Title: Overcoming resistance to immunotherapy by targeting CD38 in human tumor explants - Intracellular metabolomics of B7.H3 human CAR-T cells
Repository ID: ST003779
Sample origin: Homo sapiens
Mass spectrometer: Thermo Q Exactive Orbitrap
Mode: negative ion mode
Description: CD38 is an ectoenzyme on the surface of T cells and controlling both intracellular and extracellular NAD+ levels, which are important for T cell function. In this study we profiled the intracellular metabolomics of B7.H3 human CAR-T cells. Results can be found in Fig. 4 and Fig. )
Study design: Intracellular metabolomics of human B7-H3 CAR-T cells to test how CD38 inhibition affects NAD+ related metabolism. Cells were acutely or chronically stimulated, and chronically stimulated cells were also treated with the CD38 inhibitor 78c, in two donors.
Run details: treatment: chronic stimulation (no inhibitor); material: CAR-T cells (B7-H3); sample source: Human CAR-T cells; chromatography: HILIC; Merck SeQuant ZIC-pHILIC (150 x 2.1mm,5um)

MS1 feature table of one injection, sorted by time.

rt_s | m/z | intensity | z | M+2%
690 | 466.942 | 4.4e5 | - | -
690 | 263.040 | 2.7e5 | - | -
690 | 270.025 | 2.6e5 | - | -
690 | 315.984 | 2.4e5 | - | -
690 | 290.970 | 1.8e5 | - | -
692 | 421.006 | 3.5e5 | - | -
693 | 161.009 | 6.9e5 | - | -
693 | 413.021 | 1.9e5 | - | -
694 | 129.019 | 1.1e6 | 1 | -
694 | 75.009 | 9.1e5 | - | -
694 | 117.019 | 7.8e5 | - | -
694 | 185.045 | 1.8e5 | - | -
695 | 335.042 | 5.9e5 | - | -
695 | 206.030 | 2.7e5 | - | -
695 | 227.030 | 2.4e5 | - | -
695 | 289.067 | 1.8e5 | - | -
696 | 257.030 | 8.8e5 | 1 | -
696 | 334.010 | 5.6e5 | - | -
696 | 177.986 | 3.6e5 | - | -
696 | 170.009 | 3.5e5 | - | -
696 | 263.021 | 2.9e5 | - | -
697 | 222.972 | 7.4e5 | - | -
697 | 299.953 | 4.6e5 | - | -
697 | 378.927 | 2.8e5 | - | -
697 | 365.017 | 2.2e5 | - | -
699 | 129.019 | 1.2e6 | - | -
699 | 245.030 | 6.1e5 | - | -
699 | 242.030 | 2.5e5 | - | -
699 | 183.041 | 2.1e5 | - | -
699 | 221.976 | 2.0e5 | - | -
700 | 235.045 | 7.0e5 | 1 | -
700 | 282.993 | 3.6e5 | - | -
700 | 215.019 | 2.7e5 | - | -
701 | 291.035 | 3.8e5 | 1 | -
701 | 252.982 | 3.0e5 | - | -
701 | 257.924 | 2.5e5 | - | -
701 | 367.051 | 2.4e5 | - | -
701 | 335.073 | 2.0e5 | - | -
702 | 263.051 | 8.3e5 | 1 | -
702 | 220.936 | 1.8e5 | - | -
703 | 219.062 | 6.5e5 | - | -
703 | 336.898 | 5.1e5 | - | -
703 | 451.073 | 3.9e5 | 1 | -
703 | 301.020 | 2.5e5 | - | -
704 | 258.920 | 8.8e5 | - | -
704 | 265.056 | 7.3e5 | 1 | -
704 | 309.046 | 4.5e5 | 1 | -
704 | 246.025 | 4.0e5 | - | -
704 | 276.931 | 3.9e5 | - | -
704 | 461.057 | 2.3e5 | - | -
706 | 343.030 | 3.1e5 | - | -
706 | 291.087 | 2.6e5 | - | -
706 | 477.069 | 2.5e5 | - | -
706 | 174.954 | 2.4e5 | - | -
706 | 303.035 | 2.2e5 | - | -
706 | 154.998 | 2.1e5 | - | -
706 | 358.880 | 1.8e5 | - | -
706 | 333.046 | 1.8e5 | - | -
707 | 194.905 | 5.3e5 | - | -
707 | 317.062 | 3.3e5 | - | -
707 | 173.957 | 3.2e5 | - | -
707 | 162.960 | 2.8e5 | - | -
707 | 320.895 | 2.0e5 | - | -
707 | 272.883 | 2.0e5 | - | -
707 | 228.931 | 1.7e5 | - | -
708 | 205.035 | 7.8e5 | - | -
708 | 233.030 | 5.5e5 | - | -
708 | 194.939 | 1.7e5 | - | -
709 | 305.051 | 1.3e6 | 1 | -
709 | 133.014 | 1.3e6 | - | -
709 | 362.084 | 1.1e6 | - | -
709 | 157.014 | 7.3e5 | - | -
709 | 187.025 | 5.9e5 | - | -
709 | 231.014 | 3.2e5 | - | -
709 | 319.030 | 3.0e5 | - | -
709 | 416.977 | 2.2e5 | - | -
709 | 267.035 | 1.8e5 | - | -
710 | 389.985 | 1.3e6 | - | -
710 | 269.014 | 4.9e5 | - | -
710 | 468.958 | 4.8e5 | 1 | -
710 | 251.003 | 2.6e5 | - | -
710 | 168.981 | 1.9e5 | - | -
711 | 262.953 | 4.5e5 | - | -
711 | 173.009 | 4.3e5 | - | -
711 | 204.015 | 3.3e5 | - | -
711 | 279.035 | 2.2e5 | - | -
713 | 174.004 | 1.9e5 | - | -
713 | 363.087 | 1.9e5 | - | -
714 | 345.057 | 1.1e6 | 1 | -
714 | 321.007 | 3.4e5 | - | -
714 | 301.067 | 2.6e5 | - | -
714 | 611.146 | 2.6e5 | - | -
714 | 232.009 | 1.9e5 | - | -
715 | 131.035 | 1.4e6 | - | -
715 | 97.029 | 1.3e6 | - | -
715 | 304.995 | 1.3e6 | 1 | -
715 | 143.035 | 1.1e6 | - | -
715 | 85.029 | 9.9e5 | - | -
715 | 141.019 | 8.4e5 | - | -
715 | 137.024 | 5.7e5 | - | -
715 | 127.040 | 5.0e5 | - | -
715 | 109.029 | 4.4e5 | - | -
715 | 123.045 | 4.0e5 | - | -
715 | 115.040 | 3.9e5 | - | -
715 | 151.040 | 3.8e5 | - | -
715 | 83.014 | 3.5e5 | - | -
715 | 145.050 | 2.5e5 | - | -
715 | 229.082 | 2.3e5 | - | -
715 | 159.030 | 2.2e5 | - | -
715 | 167.035 | 2.0e5 | - | -
715 | 288.936 | 2.0e5 | - | -
716 | 303.999 | 3.9e5 | - | -
716 | 361.022 | 1.7e5 | - | -
717 | 305.062 | 1.3e6 | 1 | -
717 | 306.015 | 1.0e6 | - | -
717 | 308.072 | 7.8e5 | 2 | -
717 | 313.949 | 6.1e5 | - | -
717 | 263.021 | 4.8e5 | - | -
717 | 402.925 | 4.2e5 | - | -
717 | 639.136 | 3.3e5 | 1 | -
717 | 614.150 | 2.9e5 | 1 | 34
717 | 289.000 | 2.9e5 | - | -
717 | 261.005 | 2.7e5 | - | -
717 | 158.009 | 1.9e5 | - | -
717 | 312.930 | 1.7e5 | - | -
719 | 300.913 | 1.2e6 | - | -
719 | 226.932 | 1.0e6 | - | -
719 | 211.971 | 1.0e6 | - | -
719 | 272.935 | 7.5e5 | - | -
719 | 131.998 | 7.4e5 | - | -
719 | 128.968 | 7.1e5 | 1 | 13
719 | 203.983 | 4.9e5 | - | -
719 | 236.968 | 4.1e5 | - | -
719 | 233.011 | 4.0e5 | - | -
719 | 191.965 | 3.9e5 | - | -
719 | 211.975 | 3.5e5 | - | -
719 | 149.954 | 3.1e5 | - | -
719 | 263.949 | 2.9e5 | - | -
719 | 178.983 | 2.6e5 | - | -
719 | 454.871 | 2.4e5 | - | -
719 | 235.972 | 2.4e5 | - | -
719 | 308.953 | 2.3e5 | - | -
719 | 424.907 | 2.0e5 | - | -
719 | 144.945 | 2.0e5 | - | -
719 | 342.924 | 1.8e5 | - | -
719 | 284.953 | 1.8e5 | - | -
720 | 192.961 | 1.3e6 | - | -
720 | 281.960 | 1.2e6 | - | -
720 | 271.938 | 1.2e6 | - | -
720 | 264.946 | 1.1e6 | - | -
720 | 482.961 | 1.1e6 | - | -
720 | 221.938 | 8.8e5 | - | -
720 | 244.972 | 3.8e5 | - | -
720 | 120.977 | 3.4e5 | - | -
720 | 322.949 | 3.0e5 | - | -
720 | 200.952 | 3.0e5 | - | -
720 | 400.927 | 2.8e5 | - | -
720 | 283.956 | 2.2e5 | - | -
720 | 277.000 | 2.2e5 | - | -
720 | 398.967 | 2.1e5 | - | -
720 | 238.950 | 2.1e5 | - | -
720 | 418.903 | 2.0e5 | - | -
720 | 332.956 | 1.8e5 | - | -
720 | 128.980 | 1.7e5 | - | -
720 | 420.900 | 1.7e5 | - | -
721 | 314.945 | 1.1e6 | 1 | -
721 | 202.941 | 6.3e5 | - | -
721 | 126.944 | 2.1e5 | - | -
721 | 384.989 | 1.9e5 | - | -
722 | 312.942 | 1.2e6 | - | -
722 | 88.991 | 7.8e5 | - | -
722 | 123.009 | 6.9e5 | - | -
722 | 88.985 | 5.7e5 | - | -
722 | 114.984 | 5.2e5 | - | -
722 | 410.934 | 2.5e5 | - | -
722 | 216.939 | 2.3e5 | - | -
723 | 76.970 | 1.4e6 | - | -
723 | 138.987 | 1.2e6 | - | -
723 | 392.923 | 1.0e6 | 1 | -
723 | 347.920 | 8.4e5 | - | -
723 | 424.919 | 7.9e5 | 1 | 10
723 | 212.969 | 7.4e5 | - | -
723 | 197.957 | 6.3e5 | - | -
723 | 426.893 | 6.1e5 | - | -
723 | 212.976 | 3.7e5 | - | -
723 | 446.900 | 3.4e5 | - | -
723 | 137.991 | 3.1e5 | - | -
723 | 199.953 | 3.1e5 | 1 | -
723 | 536.898 | 3.0e5 | - | -
723 | 664.849 | 2.9e5 | - | -
723 | 445.904 | 2.9e5 | - | -
723 | 272.943 | 2.9e5 | - | -
723 | 504.928 | 2.8e5 | 1 | -
723 | 443.907 | 2.5e5 | - | -
723 | 440.894 | 2.4e5 | - | -
723 | 333.026 | 1.8e5 | - | -
724 | 470.900 | 6.4e5 | 1 | 17
724 | 391.032 | 5.0e5 | 1 | -
724 | 391.927 | 4.9e5 | - | -
724 | 648.876 | 4.6e5 | 1 | -
724 | 469.904 | 3.3e5 | - | -
724 | 384.937 | 2.1e5 | - | -
726 | 96.977 | 6.9e5 | - | -
726 | 548.877 | 1.8e5 | 1 | -
727 | 444.904 | 1.2e6 | - | -
727 | 244.929 | 1.9e5 | - | -
727 | 185.009 | 1.8e5 | - | -
728 | 150.962 | 3.1e5 | - | -
728 | 442.017 | 2.6e5 | - | -
728 | 216.934 | 2.0e5 | - | -
729 | 208.937 | 2.4e5 | - | -
729 | 370.898 | 2.1e5 | - | -
730 | 204.999 | 6.3e5 | 1 | -
730 | 262.953 | 4.9e5 | - | -
731 | 351.037 | 2.4e5 | - | -
731 | 203.056 | 1.7e5 | - | -
733 | 217.035 | 1.0e6 | 1 | -
733 | 272.041 | 7.2e5 | 1 | -
733 | 275.040 | 4.4e5 | 1 | -
733 | 118.942 | 4.2e5 | - | -
733 | 138.970 | 3.7e5 | - | -
733 | 231.014 | 2.7e5 | - | -
733 | 216.909 | 1.7e5 | - | -
734 | 293.051 | 9.5e5 | - | -
734 | 390.981 | 9.4e5 | - | -
734 | 116.983 | 9.0e5 | - | -
734 | 99.009 | 5.3e5 | - | -
734 | 340.930 | 4.8e5 | - | -
735 | 140.983 | 3.7e5 | - | -
735 | 338.989 | 3.3e5 | - | -
737 | 371.974 | 1.1e6 | - | -
737 | 293.997 | 8.5e5 | - | -
737 | 233.030 | 5.9e5 | 1 | -
740 | 87.009 | 7.1e5 | - | -
740 | 450.948 | 6.0e5 | - | -
740 | 481.977 | 3.5e5 | - | -
740 | 123.902 | 1.7e5 | - | -
741 | 258.921 | 9.7e5 | - | -
741 | 170.993 | 9.4e5 | 1 | -
741 | 387.057 | 6.7e5 | 1 | -
741 | 115.003 | 3.4e5 | - | -
741 | 305.062 | 1.9e5 | - | -
742 | 127.003 | 7.8e5 | - | -
744 | 207.014 | 1.0e6 | 1 | -
744 | 215.019 | 2.4e5 | - | -
746 | 310.988 | 1.2e6 | 1 | -
746 | 163.025 | 1.0e6 | 1 | -
746 | 177.004 | 9.8e5 | - | -
746 | 388.966 | 9.0e5 | 1 | -
746 | 309.992 | 3.1e5 | - | -
746 | 429.067 | 1.8e5 | - | -
747 | 335.062 | 3.9e5 | - | -
747 | 361.052 | 3.1e5 | - | -
747 | 387.969 | 2.1e5 | - | -
748 | 289.067 | 1.9e5 | - | -
749 | 259.045 | 8.2e5 | 1 | -
749 | 365.036 | 7.0e5 | 1 | -
749 | 277.056 | 6.7e5 | 1 | -
749 | 280.977 | 4.0e5 | - | -
749 | 358.955 | 3.9e5 | - | -
749 | 181.014 | 3.7e5 | - | -
749 | 199.024 | 2.7e5 | - | -
749 | 389.985 | 2.7e5 | - | -
749 | 360.068 | 2.3e5 | - | -
749 | 229.035 | 2.1e5 | - | -
749 | 103.999 | 1.9e5 | - | -
749 | 277.020 | 1.8e5 | - | -
750 | 381.048 | 8.1e5 | 1 | -
750 | 169.014 | 2.8e5 | - | -
750 | 391.052 | 2.0e5 | - | -
750 | 197.009 | 2.0e5 | - | -
750 | 307.030 | 2.0e5 | - | -
752 | 337.041 | 4.4e5 | 1 | -
752 | 145.014 | 4.1e5 | - | -
752 | 161.009 | 2.9e5 | - | -
752 | 247.045 | 1.8e5 | - | -
753 | 453.088 | 3.1e5 | - | -
753 | 201.040 | 2.1e5 | - | -
753 | 380.052 | 1.9e5 | - | -
754 | 142.998 | 3.0e5 | - | -
754 | 245.030 | 2.1e5 | - | -
754 | 170.997 | 2.1e5 | - | -
755 | 382.063 | 2.7e5 | - | -
755 | 206.030 | 2.0e5 | - | -
756 | 363.037 | 2.9e5 | - | -
758 | 292.891 | 2.9e5 | - | -
758 | 124.988 | 2.3e5 | - | -
758 | 468.958 | 1.9e5 | - | -
759 | 331.031 | 7.2e5 | 1 | -
759 | 358.041 | 4.6e5 | 1 | -
759 | 135.945 | 3.2e5 | - | -
759 | 310.902 | 2.9e5 | - | -
759 | 349.041 | 2.5e5 | - | -
759 | 247.009 | 2.3e5 | - | -
759 | 263.040 | 2.1e5 | - | -
762 | 273.025 | 2.9e5 | - | -
762 | 208.934 | 2.4e5 | - | -
764 | 291.035 | 3.0e5 | 1 | -
764 | 301.020 | 2.0e5 | - | -
765 | 303.035 | 2.5e5 | - | -
765 | 354.960 | 2.1e5 | - | -
766 | 318.023 | 2.1e5 | - | -
767 | 272.883 | 6.2e5 | - | -
767 | 154.965 | 2.9e5 | - | -
767 | 195.906 | 2.4e5 | - | -
767 | 276.983 | 1.9e5 | - | -
767 | 185.009 | 1.8e5 | - | -
767 | 361.041 | 1.8e5 | - | -
768 | 359.026 | 1.3e6 | 1 | -
768 | 197.986 | 3.0e5 | - | -
768 | 257.924 | 2.8e5 | - | -
768 | 380.905 | 1.9e5 | - | -
768 | 259.920 | 1.8e5 | - | -
769 | 289.020 | 2.1e5 | - | -
771 | 357.010 | 8.3e5 | 1 | -
771 | 281.052 | 5.1e5 | - | -
771 | 182.993 | 2.8e5 | - | -
771 | 153.997 | 1.7e5 | - | -
772 | 115.999 | 2.2e5 | - | -
773 | 307.064 | 4.0e5 | 1 | -
777 | 238.967 | 2.8e5 | - | -
777 | 446.903 | 1.9e5 | - | -
779 | 521.983 | 3.5e5 | 1 | -
780 | 116.986 | 3.2e5 | - | -
780 | 94.993 | 1.7e5 | - | -
781 | 298.020 | 2.6e5 | - | -
783 | 138.965 | 2.4e5 | - | -
783 | 178.957 | 1.9e5 | - | -
783 | 198.988 | 1.7e5 | - | -
784 | 116.978 | 1.9e5 | - | -
789 | 116.987 | 2.1e5 | - | -
789 | 116.979 | 1.9e5 | - | -
790 | 315.036 | 2.1e5 | - | -
790 | 116.979 | 1.9e5 | - | -
791 | 381.031 | 4.3e5 | 1 | -
797 | 175.025 | 2.7e5 | - | -
798 | 361.041 | 5.5e5 | 1 | -
798 | 240.053 | 4.3e5 | - | -
798 | 149.027 | 2.1e5 | - | -
802 | 321.046 | 3.8e5 | 1 | -
802 | 240.870 | 1.9e5 | - | -
803 | 159.030 | 8.3e5 | 1 | -
804 | 231.014 | 1.1e6 | 1 | -
804 | 187.996 | 2.4e5 | - | -
806 | 204.999 | 6.7e5 | 1 | -
806 | 99.009 | 3.5e5 | - | -
808 | 95.980 | 8.1e5 | - | -
809 | 161.009 | 7.6e5 | 1 | -
812 | 288.949 | 5.1e5 | - | -
812 | 303.036 | 2.2e5 | - | -
813 | 124.988 | 8.4e5 | 1 | -
813 | 173.009 | 4.6e5 | - | -
813 | 145.098 | 2.1e5 | - | -
815 | 313.004 | 5.2e5 | - | -
815 | 185.009 | 2.6e5 | - | -
816 | 153.112 | 1.4e6 | - | -
816 | 277.020 | 4.2e5 | - | -
816 | 103.004 | 2.1e5 | - | -
817 | 327.078 | 3.7e5 | - | -
821 | 217.035 | 6.2e5 | 1 | -
821 | 233.030 | 4.6e5 | 1 | -
821 | 279.035 | 1.9e5 | - | -
822 | 320.062 | 1.0e6 | 1 | -
823 | 302.052 | 4.5e5 | 1 | -
824 | 145.014 | 7.6e5 | 1 | -
824 | 292.977 | 7.6e5 | 1 | -
824 | 117.019 | 2.8e5 | - | -
824 | 291.981 | 2.0e5 | - | -
824 | 366.927 | 1.9e5 | - | -
824 | 302.928 | 1.7e5 | - | -
825 | 370.955 | 7.4e5 | 1 | 7
826 | 115.003 | 5.3e5 | - | -
830 | 198.988 | 3.3e5 | - | -
831 | 319.031 | 1.9e5 | - | -
835 | 335.025 | 1.7e5 | - | -
836 | 370.869 | 2.4e5 | - | -
837 | 390.981 | 3.7e5 | 1 | -
837 | 192.069 | 2.3e5 | - | -
837 | 299.004 | 1.9e5 | - | -
842 | 310.902 | 5.2e5 | - | -
847 | 231.014 | 1.1e6 | 1 | -
847 | 131.082 | 4.8e5 | - | -
847 | 289.020 | 4.6e5 | - | -
847 | 195.086 | 2.9e5 | - | -
847 | 275.040 | 1.9e5 | - | -
848 | 76.970 | 1.1e6 | - | -
848 | 173.957 | 7.9e5 | - | -
848 | 138.093 | 6.7e5 | - | -
848 | 96.977 | 6.0e5 | - | -
848 | 205.094 | 5.2e5 | - | -
848 | 245.087 | 2.3e5 | - | -
848 | 187.071 | 2.0e5 | - | -
849 | 333.046 | 5.0e5 | - | -
849 | 182.109 | 2.4e5 | - | -
860 | 259.009 | 5.0e5 | 1 | -
861 | 187.025 | 1.8e5 | - | -
864 | 273.025 | 2.6e5 | - | -
868 | 348.029 | 2.6e5 | - | -
871 | 387.021 | 2.9e5 | 1 | -
875 | 379.052 | 2.2e5 | 1 | -
